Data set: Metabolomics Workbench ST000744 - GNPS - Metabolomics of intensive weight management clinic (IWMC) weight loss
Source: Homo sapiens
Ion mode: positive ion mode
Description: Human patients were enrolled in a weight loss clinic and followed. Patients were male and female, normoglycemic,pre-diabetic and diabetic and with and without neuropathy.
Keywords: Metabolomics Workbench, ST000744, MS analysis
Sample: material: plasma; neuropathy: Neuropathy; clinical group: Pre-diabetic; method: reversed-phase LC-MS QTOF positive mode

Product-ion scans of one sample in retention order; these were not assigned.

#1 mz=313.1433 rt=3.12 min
91.0545 : 0.78
149.0217 : 1.00
205.0853 : 0.34
253.2546 : 0.07
281.2492 : 0.08
296.2059 : 0.05
313.1472 : 0.55

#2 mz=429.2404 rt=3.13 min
59.0629 : 0.03
69.0715 : 0.01
165.0938 : 0.05
177.0394 : 0.03
205.1172 : 0.02
309.2469 : 0.06
327.2093 : 0.03
328.2109 : 0.06
347.1966 : 0.01
361.3343 : 0.01
369.2646 : 0.03
373.2071 : 0.02
376.3699 : 0.02
379.3316 : 0.03
388.2280 : 0.05
394.3683 : 0.05
394.3956 : 0.02
411.3654 : 0.02
411.3816 : 0.02
429.2432 : 1.00

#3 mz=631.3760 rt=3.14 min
59.0623 : 0.03
133.1083 : 0.02
286.1590 : 0.01
413.2244 : 0.01
455.3410 : 0.02
571.2109 : 0.02
571.2682 : 0.02
573.3371 : 0.02
593.1932 : 0.02
631.3826 : 1.00

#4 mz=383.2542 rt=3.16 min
301.1447 : 0.07
323.2261 : 1.00
341.2372 : 0.04
383.2571 : 0.82

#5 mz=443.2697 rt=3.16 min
309.2113 : 0.41
323.2272 : 1.00
341.2362 : 0.04
383.2474 : 0.17
383.2801 : 0.07
443.2677 : 0.61

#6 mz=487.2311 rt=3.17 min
142.9374 : 0.08
157.1003 : 0.06
175.0413 : 0.06
185.1329 : 0.04
249.1648 : 0.03
307.2497 : 0.78
309.2016 : 0.03
319.2366 : 0.04
326.2475 : 0.06
329.2532 : 0.07
353.2198 : 0.04
367.2791 : 0.39
367.3053 : 0.13
385.2564 : 0.05
386.2519 : 0.04
405.2313 : 0.03
427.2953 : 0.38
427.3306 : 0.21
427.3571 : 0.24
427.3883 : 0.05
445.3469 : 0.12
469.4093 : 0.06
470.2292 : 0.03
487.2318 : 1.00

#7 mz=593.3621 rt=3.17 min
83.0523 : 0.01
251.0446 : 0.02
251.0532 : 0.02
277.2145 : 0.01
279.2309 : 0.02
307.1125 : 0.10
363.1720 : 0.20
400.3364 : 0.01
419.2333 : 0.15
475.2965 : 0.14
522.4312 : 0.02
537.3127 : 0.01
540.4625 : 0.02
558.4498 : 0.08
558.4706 : 0.02
575.4267 : 0.01
575.4603 : 0.01
575.4775 : 0.01
576.3715 : 0.02
576.4691 : 0.01
576.4920 : 0.05
593.3662 : 1.00

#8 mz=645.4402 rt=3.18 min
301.1408 : 1.00
367.2810 : 0.12
585.3944 : 0.06
645.4414 : 0.59

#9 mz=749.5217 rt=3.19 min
367.2841 : 0.06
405.2221 : 0.03
437.2577 : 0.03
465.2515 : 0.16
615.4694 : 0.09
629.4808 : 0.24
689.5004 : 0.63
749.5280 : 1.00

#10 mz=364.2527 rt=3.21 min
255.2586 : 0.10
323.2273 : 1.00
327.2859 : 0.08
329.2970 : 0.75
341.2383 : 0.05
347.3069 : 0.63

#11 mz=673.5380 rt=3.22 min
329.2441 : 1.00
367.2839 : 0.16
613.5116 : 0.09
673.5372 : 0.84

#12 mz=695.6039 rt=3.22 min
350.3093 : 0.05
351.3091 : 1.00
580.5407 : 0.27
695.6046 : 0.36

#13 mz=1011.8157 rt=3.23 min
667.5222 : 1.00
727.5464 : 0.08
951.6339 : 0.06
951.6924 : 0.06
951.7524 : 0.04

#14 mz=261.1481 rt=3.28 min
98.9743 : 1.00
99.9812 : 0.33
139.9953 : 0.14
140.0034 : 0.06
141.0004 : 0.07
158.9941 : 0.50
159.0330 : 0.24
200.0567 : 0.10
201.0551 : 0.17
201.0852 : 0.25

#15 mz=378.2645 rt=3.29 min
55.0576 : 0.03
83.0831 : 0.12
88.1100 : 0.08
89.0571 : 0.25
100.1106 : 0.60
151.0969 : 0.18
179.1044 : 0.06
179.1256 : 0.04
219.1664 : 0.05
257.9669 : 0.28
361.3021 : 0.10
361.3308 : 0.69
378.2636 : 1.00

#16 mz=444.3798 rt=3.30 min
59.0625 : 0.35
88.1100 : 0.02
165.1514 : 0.01
185.1190 : 0.04
199.1703 : 0.02
301.1303 : 0.02
309.2039 : 0.07
310.2049 : 0.05
310.2210 : 0.02
323.2201 : 0.12
324.2280 : 0.30
381.3663 : 0.02
384.1906 : 0.03
384.2530 : 0.09
409.3724 : 0.12
427.2509 : 0.02
427.3553 : 0.03
427.3792 : 0.09
444.3830 : 1.00

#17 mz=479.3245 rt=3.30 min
59.0627 : 0.22
88.1125 : 0.82
89.1151 : 0.19
421.2201 : 0.03
479.3278 : 1.00

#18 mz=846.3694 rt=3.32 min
119.0828 : 0.06
279.1203 : 0.10
397.2076 : 0.06
495.1900 : 0.05
551.2263 : 0.21
695.2947 : 0.13
829.3511 : 1.00
846.3671 : 0.77

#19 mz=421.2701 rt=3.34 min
59.0627 : 0.06
81.0666 : 0.03
112.9985 : 0.20
143.1524 : 0.03
149.0140 : 0.03
169.0246 : 0.69
198.9565 : 0.06
231.0093 : 0.05
253.2504 : 0.07
256.9980 : 0.03
326.0434 : 0.08
338.9681 : 0.04
339.2058 : 0.05
361.0026 : 0.03
361.1580 : 0.16
386.3355 : 0.47
404.3460 : 0.21
421.2721 : 1.00

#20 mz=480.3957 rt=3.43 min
59.0624 : 0.02
88.1120 : 0.44
89.0721 : 0.02
89.1160 : 0.13
90.0643 : 0.02
90.1210 : 0.05
167.9924 : 0.15
177.0946 : 0.04
281.0509 : 0.03
303.2797 : 0.02
445.3568 : 0.02
445.3740 : 0.05
462.2411 : 0.04
462.2650 : 0.03
463.1208 : 0.03
463.3967 : 0.15
480.3953 : 1.00

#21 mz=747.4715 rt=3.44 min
163.1129 : 0.05
177.0918 : 0.05
276.0964 : 0.16
294.1081 : 0.07
400.1465 : 0.04
438.2067 : 0.10
488.1835 : 0.04
506.1937 : 0.27
544.2614 : 0.05
562.2565 : 0.40
600.3059 : 0.08
618.3221 : 1.00
674.3846 : 0.43
730.4458 : 0.19
747.4789 : 0.68

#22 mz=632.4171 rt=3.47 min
59.0625 : 0.10
88.1108 : 0.05
101.1057 : 0.14
102.1272 : 1.00
213.1107 : 0.34
219.1744 : 0.56
220.1774 : 0.39
309.2822 : 0.10
414.2760 : 0.12
441.3257 : 0.24
463.0365 : 0.05
469.3443 : 0.13
469.3625 : 0.07
479.0935 : 0.07
533.2720 : 0.18
541.3375 : 0.08
572.2484 : 0.07
572.7360 : 0.05
591.1962 : 0.05
597.4185 : 0.19
597.4960 : 0.19
600.4699 : 0.08
615.3589 : 0.11
615.4301 : 0.38

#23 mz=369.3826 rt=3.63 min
88.1099 : 0.03
164.9554 : 0.04
266.9759 : 0.04
301.1293 : 0.03
309.2761 : 0.03
324.3257 : 0.61
369.3854 : 1.00

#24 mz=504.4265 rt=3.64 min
59.0624 : 0.04
149.0231 : 0.05
165.0928 : 0.04
428.3643 : 1.00
446.3819 : 0.47
469.3530 : 0.15
504.4321 : 0.57

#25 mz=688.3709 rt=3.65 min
105.0701 : 0.04
149.0224 : 0.08
279.1560 : 0.06
280.1635 : 0.06
285.1693 : 0.05
391.2836 : 0.17
392.2832 : 0.10
392.3012 : 0.03
393.2922 : 0.17
403.2072 : 0.03
411.1956 : 0.04
431.2314 : 0.24
483.2061 : 0.04
503.3012 : 0.03
511.2483 : 0.09
549.2727 : 0.10
551.2870 : 0.42
671.3489 : 0.63
688.3741 : 1.00

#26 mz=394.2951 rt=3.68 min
71.0873 : 0.02
85.0675 : 0.01
88.1130 : 0.01
114.1342 : 0.01
116.1401 : 0.04
149.0211 : 0.23
150.0268 : 0.32
151.0275 : 0.29
152.0298 : 0.12
167.0342 : 0.05
168.0397 : 0.09
169.0353 : 0.07
170.0404 : 0.03
195.1256 : 0.03
280.1624 : 0.03
281.1732 : 0.02
282.1629 : 0.03
377.2726 : 0.02
377.3256 : 0.10
394.2983 : 1.00

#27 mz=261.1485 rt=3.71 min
98.9759 : 1.00
99.9772 : 0.39
140.0013 : 0.47
141.0027 : 0.18
142.0899 : 0.21
158.9952 : 0.13
159.0296 : 0.22
160.0381 : 0.26
201.0634 : 0.29

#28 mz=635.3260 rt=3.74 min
163.1105 : 0.01
219.1732 : 0.03
223.0508 : 0.01
271.2016 : 0.01
279.1126 : 0.02
305.0326 : 0.01
335.1839 : 0.01
361.0981 : 0.02
467.1367 : 0.06
523.2020 : 0.15
579.2672 : 0.18
635.3286 : 1.00

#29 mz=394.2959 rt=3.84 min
57.0702 : 0.02
59.0637 : 0.02
71.0872 : 0.04
149.0250 : 0.34
150.0253 : 0.47
151.0269 : 0.41
152.0311 : 0.18
167.0327 : 0.06
168.0426 : 0.06
169.0374 : 0.09
170.0392 : 0.03
170.0484 : 0.02
195.1217 : 0.04
281.1638 : 0.07
282.1713 : 0.08
377.3069 : 0.03
377.3246 : 0.10
394.3013 : 1.00

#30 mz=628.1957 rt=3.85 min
207.0329 : 0.06
223.0597 : 0.27
267.0005 : 0.22
281.0513 : 0.20
297.0827 : 0.07
341.0186 : 0.19
355.0725 : 0.94
371.1027 : 1.00
429.0909 : 0.15
445.1209 : 0.34
593.1622 : 0.13
611.1716 : 0.07
611.3279 : 0.06
628.1945 : 1.00

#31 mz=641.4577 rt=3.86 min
59.0632 : 0.06
211.1361 : 0.02
251.1264 : 0.01
581.2651 : 0.04
581.4294 : 0.01
581.8635 : 0.01
603.3994 : 0.02
603.4446 : 0.04
624.4094 : 0.01
624.5187 : 0.01
641.4612 : 1.00

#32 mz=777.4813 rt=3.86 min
163.1107 : 0.05
179.1062 : 0.08
217.1610 : 0.06
219.1729 : 0.42
306.1099 : 0.02
346.1734 : 0.02
412.1532 : 0.02
468.2145 : 0.05
508.2896 : 0.04
524.2839 : 0.17
592.2653 : 0.04
630.3242 : 0.04
648.3314 : 0.33
686.3889 : 0.05
704.3928 : 0.11
717.3101 : 0.02
717.4019 : 0.03
742.4502 : 0.04
759.4909 : 0.04
760.4355 : 0.02
777.4877 : 1.00

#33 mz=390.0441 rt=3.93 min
88.1120 : 0.13
111.0866 : 0.23
129.0564 : 0.09
130.0545 : 0.25
133.0871 : 0.13
149.0130 : 0.10
149.0223 : 0.15
149.0604 : 0.07
150.0244 : 0.10
259.1804 : 0.18
279.1517 : 0.09
286.9904 : 0.09
297.2673 : 0.14
297.2865 : 0.35
349.0542 : 0.38
355.0738 : 0.10
355.2386 : 0.67
355.2957 : 0.31
373.3126 : 1.00
373.3359 : 0.37

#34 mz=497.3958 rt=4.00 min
59.0616 : 0.14
88.1121 : 0.03
95.0894 : 0.01
128.9564 : 0.02
184.0713 : 0.03
219.1913 : 0.04
261.0395 : 0.03
296.2192 : 0.01
325.1956 : 0.01
377.1152 : 0.02
377.1292 : 0.05
377.1424 : 0.03
377.1934 : 0.02
413.2633 : 0.03
414.2653 : 0.03
415.2603 : 0.03
415.2765 : 0.05
437.1145 : 0.02
437.1735 : 0.03
437.1838 : 0.01
437.2517 : 0.01
437.3228 : 0.03
441.2630 : 0.01
447.3920 : 0.02
453.2472 : 0.01
453.2680 : 0.02
461.2134 : 0.01
462.4160 : 0.01
462.4403 : 0.01
479.2429 : 0.01
479.4228 : 0.02
479.4701 : 0.01
480.3919 : 0.03
480.4066 : 0.03
480.4565 : 0.01
497.3949 : 1.00

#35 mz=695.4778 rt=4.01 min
219.1744 : 0.75
242.1141 : 0.04
580.5405 : 0.67
678.4499 : 0.39
695.4792 : 1.00

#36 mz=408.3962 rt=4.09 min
149.0226 : 1.00
167.0333 : 0.15
279.1594 : 0.11
391.2855 : 0.64

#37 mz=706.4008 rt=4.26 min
88.1125 : 0.17
184.0739 : 0.02
185.0802 : 0.01
301.1463 : 0.01
369.3371 : 0.01
413.2670 : 0.02
427.2836 : 0.01
428.2859 : 0.02
646.2849 : 0.01
648.5187 : 0.04
671.4047 : 0.01
671.4431 : 0.01
689.4951 : 0.01
704.1238 : 0.01
706.4043 : 1.00

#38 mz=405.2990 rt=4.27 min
57.0712 : 0.11
59.0630 : 0.05
71.0865 : 0.39
85.0979 : 0.06
113.1303 : 0.09
127.1498 : 0.14
149.0217 : 1.00
167.0307 : 0.06
228.9991 : 0.04
259.0297 : 0.04
261.1530 : 0.20
275.1672 : 0.25
293.1718 : 0.20
301.1398 : 0.05
342.9048 : 0.08
360.9657 : 0.07
370.2222 : 0.07
388.3264 : 0.05

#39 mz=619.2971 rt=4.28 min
117.0088 : 0.01
341.1573 : 0.01
361.1605 : 0.01
417.2267 : 0.02
507.1612 : 0.01
533.2133 : 0.01
563.2183 : 0.01
563.2455 : 0.01
589.2921 : 0.13
619.2961 : 1.00

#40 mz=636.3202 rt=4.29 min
589.2874 : 0.11
619.2948 : 1.00
636.3282 : 0.14
